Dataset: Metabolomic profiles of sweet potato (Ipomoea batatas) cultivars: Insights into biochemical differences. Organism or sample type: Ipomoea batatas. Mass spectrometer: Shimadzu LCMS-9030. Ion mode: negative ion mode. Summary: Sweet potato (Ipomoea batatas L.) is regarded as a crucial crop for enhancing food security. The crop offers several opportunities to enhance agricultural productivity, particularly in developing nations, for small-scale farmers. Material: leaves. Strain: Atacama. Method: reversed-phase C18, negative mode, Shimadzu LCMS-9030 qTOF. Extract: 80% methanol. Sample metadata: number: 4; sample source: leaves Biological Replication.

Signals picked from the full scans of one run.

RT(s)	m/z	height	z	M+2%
30	160.842	1.9e3	-	-
30	162.839	1.5e3	-	-
30	219.845	1.2e3	-	-
30	275.906	2.1e3	-	-
30	226.966	2.1e3	1	32
30	408.934	1.2e3	-	-
30	458.904	1.2e3	-	-
30	322.941	2.6e3	1	48
30	418.890	2.0e3	1	60
30	458.871	1.6e3	-	-
30	390.889	1.3e3	-	-
30	376.911	2.6e3	-	-
30	496.907	2.2e3	-	-
30	389.887	1.8e3	-	-
30	462.895	1.3e3	-	-
30	304.909	1.3e3	-	-
30	574.867	1.3e3	-	-
30	377.911	1.2e3	-	-
31	264.928	3.6e3	1	22
31	263.931	2.1e3	-	-
31	378.909	2.1e3	-	-
31	503.870	1.2e3	-	-
31	403.919	1.1e3	-	-
31	455.929	1.0e3	-	-
31	402.917	2.0e3	-	-
31	234.935	1.1e3	-	-
31	490.894	1.0e3	-	-
31	513.906	3.8e3	-	-
31	587.907	3.7e3	-	-
31	702.885	1.9e3	1	55
31	672.890	1.4e3	-	-
31	701.887	1.4e3	2	-
31	787.872	1.4e3	-	-
31	615.902	1.1e3	-	-
31	741.875	1.0e3	-	-
31	756.827	1.0e3	-	-
31	586.906	4.4e3	-	-
31	514.905	4.2e3	-	-
31	359.946	3.9e3	-	-
31	758.874	2.5e3	-	-
31	516.901	2.5e3	-	-
31	760.876	2.4e3	1	49
31	558.911	2.3e3	-	-
31	656.885	2.2e3	1	44
31	644.896	2.0e3	-	-
31	559.911	1.9e3	-	-
31	788.870	1.9e3	1	67
31	902.852	1.8e3	1	72
31	873.855	1.8e3	-	-
31	655.886	1.7e3	-	-
31	816.866	1.5e3	1	72
31	645.897	1.4e3	-	-
31	932.847	1.4e3	-	-
31	846.862	1.3e3	-	-
31	614.900	1.3e3	-	-
31	875.853	1.3e3	-	-
31	729.881	1.1e3	-	-
31	288.936	1.1e3	-	-
31	714.875	1.1e3	-	-
31	931.848	1.0e3	-	-
32	560.909	3.0e3	1	32
32	515.905	2.5e3	-	-
32	654.886	2.3e3	-	-
32	629.889	2.2e3	-	-
32	759.877	2.0e3	-	-
32	730.879	2.0e3	-	-
32	630.887	1.8e3	1	-
32	731.881	1.6e3	-	-
32	732.879	1.6e3	1	-
32	901.854	1.4e3	-	-
32	616.898	1.4e3	1	59
32	742.874	1.3e3	1	-
32	900.850	1.2e3	-	-
32	670.864	3.5e3	-	-
32	672.866	2.4e3	-	-
32	454.927	2.3e3	-	-
32	757.856	1.6e3	-	-
32	495.910	1.5e3	-	-
32	713.855	1.3e3	-	-
32	444.905	4.1e3	1	20
32	470.902	3.9e3	1	-
32	276.956	3.8e3	-	-
32	380.927	2.2e3	1	42
32	625.867	1.9e3	-	-
32	842.812	1.8e3	-	-
32	456.925	1.4e3	-	-
32	538.888	3.8e3	1	-
32	443.906	3.5e3	-	-
32	642.848	3.3e3	1	-
32	511.885	2.2e3	-	-
32	526.867	2.1e3	-	-
32	668.844	1.8e3	-	-
32	130.983	1.7e3	-	-
32	641.849	1.5e3	-	-
32	669.846	1.3e3	-	-
33	640.832	4.0e3	-	-
33	638.825	2.8e3	1	-
33	340.946	2.7e3	1	34
33	476.858	2.5e3	-	-
33	622.851	2.3e3	1	-
33	528.867	2.0e3	-	-
33	398.900	1.9e3	-	-
33	278.917	1.8e3	-	-
33	408.934	1.4e3	-	-
33	752.804	1.2e3	-	-
33	508.870	3.9e3	1	89
33	356.920	3.3e3	1	40
33	592.831	3.3e3	1	69
33	560.820	1.9e3	1	103
33	478.852	1.7e3	-	-
33	722.785	1.7e3	1	-
33	446.840	1.6e3	-	-
33	706.812	1.6e3	1	-
33	444.878	1.5e3	-	-
33	576.858	1.4e3	-	-
33	641.825	1.4e3	-	-
33	544.844	1.3e3	-	-
33	628.805	1.2e3	-	-
33	644.780	1.2e3	-	-
33	806.748	1.1e3	-	-
33	524.843	4.1e3	1	67
33	382.136	3.2e3	1	-
33	608.805	2.6e3	1	98
33	676.793	2.0e3	1	79
33	630.803	1.5e3	-	-
33	514.823	1.4e3	-	-
33	646.774	1.4e3	-	-
33	362.877	1.4e3	-	-
33	448.835	1.3e3	-	-
33	294.953	1.3e3	-	-
33	336.130	1.2e3	-	-
33	546.840	1.2e3	-	-
33	432.856	1.1e3	-	-
33	530.800	1.0e3	-	-
33	310.928	4.0e3	1	27
33	332.860	1.6e3	-	-
33	598.784	1.5e3	-	-
33	430.859	1.4e3	-	-
33	692.767	1.3e3	-	-
33	516.821	1.3e3	-	-
33	494.824	1.3e3	-	-
33	614.763	1.3e3	-	-
33	582.808	1.1e3	-	-
33	532.800	1.1e3	-	-
33	616.761	1.1e3	-	-
33	248.897	1.6e3	-	-
33	416.823	1.4e3	-	-
33	600.782	1.2e3	-	-
33	568.769	1.1e3	-	-
34	112.985	2.5e3	-	-
34	296.883	1.6e3	-	-
34	364.872	1.4e3	-	-
34	316.873	1.2e3	-	-
34	380.845	1.2e3	-	-
34	401.017	1.5e3	-	-
34	280.909	1.5e3	-	-
34	128.959	4.4e3	-	-
34	286.856	1.1e3	-	-
34	545.113	2.6e3	-	-
35	555.039	1.2e3	-	-
35	415.146	4.0e3	-	-
35	455.102	2.1e3	-	-
35	220.083	1.2e3	-	-
35	259.043	4.1e3	-	-
35	113.024	2.8e3	-	-
35	119.035	2.6e3	-	-
35	143.035	2.2e3	-	-
35	284.099	1.6e3	-	-
35	461.047	3.5e3	1	50
35	298.114	1.7e3	-	-
35	104.035	1.3e3	-	-
35	473.076	1.1e3	-	-
36	299.098	3.3e3	-	-
36	146.045	2.3e3	-	-
36	617.136	1.4e3	-	-
36	131.035	1.3e3	-	-
36	209.065	1.1e3	-	-
36	537.067	1.1e3	-	-
36	473.163	1.1e3	-	-
36	276.033	4.2e3	-	-
36	446.152	2.6e3	-	-
36	460.167	2.1e3	-	-
36	264.989	2.0e3	-	-
36	335.039	1.5e3	-	-
36	451.096	1.5e3	-	-
36	118.051	1.1e3	-	-
36	249.015	1.0e3	-	-
36	447.136	4.0e3	-	-
36	395.060	3.7e3	-	-
36	486.220	3.0e3	1	-
36	445.156	1.6e3	-	-
36	135.029	1.5e3	-	-
36	367.106	1.3e3	-	-
36	376.066	1.0e3	-	-
36	365.050	1.0e3	-	-
36	149.045	3.0e3	-	-
36	491.162	2.5e3	-	-
36	437.071	2.5e3	1	-
36	477.146	1.7e3	-	-
36	105.019	1.7e3	-	-
36	523.043	1.3e3	-	-
36	488.163	2.6e3	-	-
36	415.042	2.2e3	-	-
36	607.106	2.2e3	-	-
36	431.142	1.9e3	-	-
36	597.153	1.8e3	1	-
36	609.104	1.5e3	-	-
36	289.070	1.2e3	-	-
36	534.794	1.2e3	-	-
37	353.109	2.7e3	-	-
37	277.033	2.1e3	-	-
37	695.226	1.7e3	-	-
37	347.059	2.1e3	-	-
37	369.104	1.2e3	-	-
37	363.034	4.0e3	-	-
37	478.143	3.1e3	1	-
37	191.416	1.7e3	-	-
37	216.036	1.4e3	-	-
37	191.382	2.6e3	1	-
37	191.278	1.4e3	-	-
38	191.348	2.0e3	-	-
38	237.062	1.5e3	-	-
38	191.477	1.3e3	-	-
38	191.783	1.1e3	-	-
38	521.174	1.2e3	-	-
38	609.191	1.2e3	-	-
38	603.180	1.1e3	-	-
38	475.131	4.0e3	1	-
38	291.049	3.6e3	-	-
38	191.571	1.3e3	-	-
38	503.162	1.1e3	-	-
38	489.183	3.6e3	1	-
38	101.024	2.2e3	-	-
38	451.018	1.5e3	-	-
38	162.049	1.3e3	-	-
38	191.669	1.1e3	-	-
38	537.169	1.1e3	-	-
38	110.985	2.6e3	-	-
38	605.194	1.3e3	-	-
38	401.095	1.1e3	-	-
39	385.125	4.2e3	-	-
39	242.052	2.8e3	-	-
39	195.051	4.1e3	-	-
39	435.126	3.9e3	1	-
39	539.139	1.2e3	-	-
39	223.046	1.6e3	-	-
39	289.031	3.6e3	-	-
39	245.043	2.4e3	-	-
39	601.176	2.0e3	1	-
39	337.078	1.5e3	-	-
39	453.016	1.2e3	-	-
40	267.072	2.3e3	-	-
40	437.112	1.6e3	-	-
40	645.027	1.2e3	-	-
40	423.040	1.2e3	-	-
40	589.031	1.2e3	-	-
40	303.049	4.2e3	1	-
40	254.052	2.6e3	-	-
40	390.110	2.0e3	-	-
40	377.049	1.7e3	-	-
40	226.997	1.7e3	-	-
40	273.038	1.3e3	-	-
40	379.107	2.4e3	-	-
40	173.045	1.9e3	-	-
40	259.023	1.4e3	-	-
40	209.060	1.1e3	-	-
40	191.931	1.1e3	-	-
41	112.012	1.7e3	-	-
41	191.295	1.4e3	-	-
41	191.914	1.2e3	-	-
41	191.979	1.1e3	-	-
41	281.051	2.6e3	-	-
41	191.311	1.6e3	-	-
41	691.042	1.2e3	-	-
41	362.997	2.5e3	-	-
41	177.040	1.7e3	-	-
41	241.012	1.4e3	-	-
41	219.015	2.7e3	-	-
41	371.096	1.4e3	-	-
41	452.964	1.2e3	-	-
42	239.077	3.3e3	1	-
42	142.998	1.8e3	-	-
42	103.003	1.2e3	-	-
42	547.039	1.2e3	-	-
42	134.047	1.7e3	-	-
43	454.979	1.2e3	-	-
43	594.885	1.9e3	-	-
43	191.398	1.5e3	3	-
43	611.146	1.6e3	-	-
43	145.014	2.8e3	-	-
43	571.093	2.5e3	1	-
43	452.969	1.2e3	-	-
43	473.915	1.1e3	-	-
43	310.970	1.9e3	-	-
43	672.966	1.3e3	-	-
43	191.485	1.0e3	-	-
43	684.962	1.0e3	-	-
44	326.944	3.0e3	-	-
44	578.908	1.7e3	-	-
44	496.915	1.5e3	-	-
44	650.988	1.4e3	-	-
44	688.943	1.4e3	-	-
44	540.952	2.2e3	-	-
44	446.897	1.2e3	-	-
44	556.930	2.7e3	-	-
44	417.025	1.7e3	-	-
44	348.925	1.2e3	-	-
44	129.019	4.1e3	-	-
44	480.940	1.7e3	-	-
44	415.006	1.2e3	-	-
44	427.005	1.2e3	-	-
45	433.003	2.9e3	-	-
45	406.027	1.6e3	-	-
45	460.958	1.2e3	-	-
45	288.987	1.1e3	-	-
45	452.981	1.1e3	-	-
45	470.959	1.0e3	-	-
45	364.900	1.6e3	-	-
45	243.062	1.2e3	-	-
45	318.971	1.2e3	-	-
45	435.959	1.8e3	-	-
45	253.093	1.5e3	-	-
46	399.031	1.1e3	-	-
46	440.082	2.8e3	-	-
46	302.992	1.4e3	-	-
46	347.022	1.3e3	-	-
46	371.883	1.1e3	-	-
46	458.997	1.1e3	-	-
46	204.023	1.0e3	-	-
47	405.064	3.4e3	-	-
47	221.030	1.9e3	-	-
47	147.029	4.2e3	-	-
47	513.116	2.7e3	-	-
47	563.147	1.5e3	-	-
47	413.094	1.7e3	-	-
47	319.007	1.7e3	-	-
47	187.025	1.2e3	-	-
47	565.049	1.1e3	-	-
48	326.981	2.0e3	-	-
48	175.024	1.1e3	-	-
48	505.142	1.6e3	-	-
48	441.077	1.6e3	-	-
48	437.036	1.1e3	-	-
48	555.115	1.5e3	-	-
48	459.136	1.7e3	-	-
48	117.019	1.4e3	-	-
48	586.049	1.3e3	-	-
48	406.064	1.0e3	-	-
49	484.016	1.9e3	-	-
50	337.045	1.5e3	-	-
50	275.018	1.2e3	-	-
50	318.058	1.5e3	-	-
50	311.007	1.3e3	-	-
50	432.108	2.1e3	-	-
50	312.095	1.6e3	-	-
50	507.148	1.3e3	-	-
51	645.190	1.8e3	1	-
51	435.995	1.0e3	-	-
51	467.051	1.6e3	-	-
51	380.055	1.1e3	-	-
51	343.122	1.3e3	-	-
51	333.963	2.0e3	-	-
52	407.038	1.1e3	-	-
52	370.087	4.0e3	-	-
52	415.146	1.5e3	-	-
52	551.163	1.1e3	-	-
53	391.067	1.2e3	-	-
53	242.067	1.5e3	-	-
53	507.144	1.4e3	-	-
53	481.070	1.1e3	-	-
53	303.034	1.8e3	-	-
53	379.034	1.3e3	-	-
53	457.068	1.5e3	-	-
53	385.134	1.5e3	-	-
53	475.167	1.1e3	-	-
54	471.077	2.1e3	-	-
54	133.050	2.0e3	-	-
54	309.119	1.8e3	-	-
54	321.963	1.1e3	-	-
55	449.094	1.2e3	-	-
55	277.093	1.5e3	-	-
55	297.098	1.2e3	-	-
55	493.157	1.2e3	-	-
55	301.093	1.7e3	1	-
55	545.126	1.3e3	-	-
55	219.051	1.3e3	-	-
56	501.147	3.2e3	-	-
56	355.125	2.0e3	-	-
57	347.098	1.4e3	-	-
57	502.151	1.1e3	-	-
57	379.107	1.8e3	-	-
57	339.094	1.9e3	-	-
57	477.126	1.2e3	-	-
58	381.014	2.9e3	-	-
58	127.003	2.2e3	-	-
58	373.075	1.3e3	-	-
59	507.137	1.7e3	-	-
59	243.052	1.6e3	-	-
59	332.070	1.1e3	-	-
59	315.072	2.5e3	-	-
